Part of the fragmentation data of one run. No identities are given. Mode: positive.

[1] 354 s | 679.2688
strong (>30%): 337.103 365.133 338.107
medium (5-30%): 366.136 357.298 246.941 288.159 327.650 339.119 359.248

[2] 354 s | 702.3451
strong (>30%): 365.135
medium (5-30%): 163.075 343.155
weak (<5%): 105.033 164.078

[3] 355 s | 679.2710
strong (>30%): 337.104 365.138
medium (5-30%): 366.141 338.105 243.107 147.085 235.007 462.727 546.296 627.456

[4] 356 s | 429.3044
strong (>30%): 182.115 359.029 276.216 355.085 254.893 235.874 427.111 138.085 167.102 267.036

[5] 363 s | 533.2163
strong (>30%): 362.126
medium (5-30%): 363.128 503.136 105.030 163.074 381.100 504.139 164.078 521.141 399.107

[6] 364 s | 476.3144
strong (>30%): 191.107 309.206
medium (5-30%): 192.109 135.081 107.048 173.095 136.083 163.076 310.208 324.158

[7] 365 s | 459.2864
strong (>30%): 191.105
medium (5-30%): 163.075 192.110 309.204 107.049 414.074 310.043 323.164 135.079 105.033

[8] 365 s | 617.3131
strong (>30%): 105.032 101.061 127.077 236.014 254.217 123.038 124.081 403.224 502.926 177.091

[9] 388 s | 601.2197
strong (>30%): 233.079 138.089 587.934 227.129 118.078 215.144 351.188 266.905 561.663 231.207

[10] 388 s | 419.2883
strong (>30%): 105.033 163.072 417.260 301.019 151.081 177.106 239.125 183.106 203.054 300.026

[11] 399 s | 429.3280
strong (>30%): 415.260 119.087 230.090 179.067 326.719 266.169 273.178 343.194 133.085 397.265

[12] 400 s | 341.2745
strong (>30%): 163.076 105.033
medium (5-30%): 290.055 209.041 289.043 294.903 300.298 339.289 164.075 313.100

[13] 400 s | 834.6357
strong (>30%): 818.592 817.578 831.468 293.212 806.051 470.814 109.102 221.138 265.164 441.147

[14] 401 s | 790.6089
strong (>30%): 773.569 593.379 173.157 188.114 510.233 311.207 691.632 177.096 311.923 774.555

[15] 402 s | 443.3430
strong (>30%): 141.113
medium (5-30%): 425.300 114.981 337.227 343.883 258.860 311.172 377.192 285.173 291.228

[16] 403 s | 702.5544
strong (>30%): 685.511 686.516 133.088 211.755
medium (5-30%): 365.135 375.175 221.132 222.144 251.120 309.176

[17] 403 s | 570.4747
strong (>30%): 553.427 371.224 177.111 554.436
medium (5-30%): 315.288 372.225 555.439 259.138 110.110 265.167

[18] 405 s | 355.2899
strong (>30%): 190.903 332.218 220.933 333.121 296.298 331.304 98.044 227.126 265.238 267.048

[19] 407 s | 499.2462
strong (>30%): 177.091 178.095
medium (5-30%): 105.032 352.975 123.044 173.097 177.127 189.089 378.207 256.240

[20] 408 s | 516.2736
strong (>30%): 177.091 105.032
medium (5-30%): 377.190 178.094 378.204 232.139 300.292 123.043 127.075 178.118

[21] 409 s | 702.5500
strong (>30%): 685.505 413.221 353.214 266.052 163.075 541.187 117.089 221.146 209.090 317.188

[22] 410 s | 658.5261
strong (>30%): 641.482 642.487 315.287 177.113 459.287
medium (5-30%): 265.159 643.486 451.349 141.164 595.178

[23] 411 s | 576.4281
strong (>30%): 413.375 414.382 560.391 130.055 295.693 558.421 219.211 339.114 395.369 327.032

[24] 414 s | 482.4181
strong (>30%): 465.378 283.174
medium (5-30%): 177.114 284.178 466.381 133.085 195.118 340.151 197.136 265.166

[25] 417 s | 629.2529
strong (>30%): 164.082 159.089 118.974 423.333 604.864 177.108 365.136 431.390 494.902 563.737

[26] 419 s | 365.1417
strong (>30%): 157.055 243.104 344.182 116.979 174.990 132.928 151.095 363.234

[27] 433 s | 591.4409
strong (>30%): 411.361 412.365
medium (5-30%): 429.369 119.082 232.124 297.154 187.107 251.126 105.068 393.354

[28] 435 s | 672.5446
strong (>30%): 655.495 656.507 329.302
medium (5-30%): 459.279 133.084 285.275 177.109 175.098 613.845 168.106

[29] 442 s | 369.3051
strong (>30%): 367.141 285.270 292.692 328.925 352.373

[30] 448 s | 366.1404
strong (>30%): 366.141 243.098 129.987
medium (5-30%): 225.045 196.928 135.119 317.864 175.148

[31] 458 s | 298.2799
strong (>30%): 257.247
medium (5-30%): 258.249 275.259 95.085 239.239 115.077 129.091 125.095 237.219 257.075

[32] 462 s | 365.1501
strong (>30%): 243.104 275.051 283.262 323.124 151.098 362.234 284.257 362.901 363.253

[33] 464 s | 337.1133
strong (>30%): 238.071 299.286 151.093 136.990 167.074 202.977 234.069 235.154 237.222 318.307

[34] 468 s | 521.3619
strong (>30%): 483.369 479.392 227.127 484.373 245.139 313.270
medium (5-30%): 125.094 249.123 228.138 227.204

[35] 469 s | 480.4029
strong (>30%): 435.368 239.149 227.125 237.220 141.113 205.109 285.279
medium (5-30%): 158.028 177.110 228.131

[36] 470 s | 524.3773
strong (>30%): 479.429 414.766 235.160 197.226 211.098 479.381 483.342 105.035 151.149 227.126

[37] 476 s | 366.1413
strong (>30%): 366.141 255.207
medium (5-30%): 364.205 248.982 263.274 115.114 241.220 275.817 128.059 131.084

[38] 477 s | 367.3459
strong (>30%): 365.133
medium (5-30%): 247.244 147.116 95.087 129.071 134.106 285.284
weak (<5%): 284.807 109.100 121.100

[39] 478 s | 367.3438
strong (>30%): 365.135
medium (5-30%): 241.198 109.027 227.129 319.948 227.234 251.123 261.113 318.932

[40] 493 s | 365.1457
strong (>30%): 141.024

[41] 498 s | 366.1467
strong (>30%): 343.326 223.093 319.282 145.100 329.189

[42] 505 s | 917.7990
strong (>30%): 603.535 789.986 677.980 321.928 565.968
medium (5-30%): 881.752 250.911 413.932 604.533 247.931

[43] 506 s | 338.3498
strong (>30%): 156.134 321.311 107.972 261.197 225.218 303.309 200.861 336.771 153.126 198.188

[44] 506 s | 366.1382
strong (>30%): 366.138
medium (5-30%): 212.972 293.175 319.191 243.095

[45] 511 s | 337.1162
strong (>30%): 162.909 195.024 209.884 170.151 84.994 268.268 335.273 321.309 335.185

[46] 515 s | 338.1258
strong (>30%): 259.132 177.093 165.927 220.975 139.914 226.144

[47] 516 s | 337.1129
strong (>30%): 125.986 251.240 151.098 155.016

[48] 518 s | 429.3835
strong (>30%): 175.117 135.080 394.355 197.128 323.178 371.128 381.098 162.907 226.946 268.956

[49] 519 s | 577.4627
strong (>30%): 568.927 569.439 173.151 569.931
medium (5-30%): 571.404 117.091 575.915 115.110 415.329 571.907

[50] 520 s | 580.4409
strong (>30%): 577.450 577.946 569.434 578.446
medium (5-30%): 231.197 571.403 572.422 173.152 429.277 270.215

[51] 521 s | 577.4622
strong (>30%): 568.932 569.436 173.152 571.409 115.112 231.194 571.910
medium (5-30%): 570.445 569.939 159.134

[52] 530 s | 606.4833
strong (>30%): 597.954 598.452
medium (5-30%): 598.963 233.171 204.157 175.135 173.153 600.432 212.171 269.717

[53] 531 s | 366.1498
strong (>30%): 132.092 243.108 219.214 158.961

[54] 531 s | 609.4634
strong (>30%): 606.470 606.970 607.474 597.953 173.154
medium (5-30%): 598.456 598.958 423.358 117.090 591.562

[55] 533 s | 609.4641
strong (>30%): 607.471 606.969 606.466 173.155 598.453 597.952
medium (5-30%): 600.426 117.089 599.464 233.169

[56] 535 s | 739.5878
strong (>30%): 173.153 117.090 115.110 735.218 175.131 734.213 231.193 733.549 737.189 736.543

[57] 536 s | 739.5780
strong (>30%): 173.153 117.090 733.539 330.238 735.202 735.533 175.131 233.175 174.154 185.133

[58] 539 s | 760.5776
strong (>30%): 758.914 758.578
medium (5-30%): 173.156 115.110 117.089 753.566 233.166 482.377 754.901 429.279

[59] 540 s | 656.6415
strong (>30%): 309.278 310.283
medium (5-30%): 639.585 311.277 233.174 640.582 175.135 115.112 118.091 234.170

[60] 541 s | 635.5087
strong (>30%): 627.486 628.478 626.984 633.976 173.151 330.243 589.874 307.738 117.092 629.948

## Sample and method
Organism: Homo sapiens
Acquired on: maXis
Study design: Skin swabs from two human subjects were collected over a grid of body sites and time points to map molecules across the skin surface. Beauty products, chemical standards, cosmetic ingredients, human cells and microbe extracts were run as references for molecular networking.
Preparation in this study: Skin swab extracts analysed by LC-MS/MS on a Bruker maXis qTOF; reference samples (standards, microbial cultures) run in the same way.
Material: skin swab
Study: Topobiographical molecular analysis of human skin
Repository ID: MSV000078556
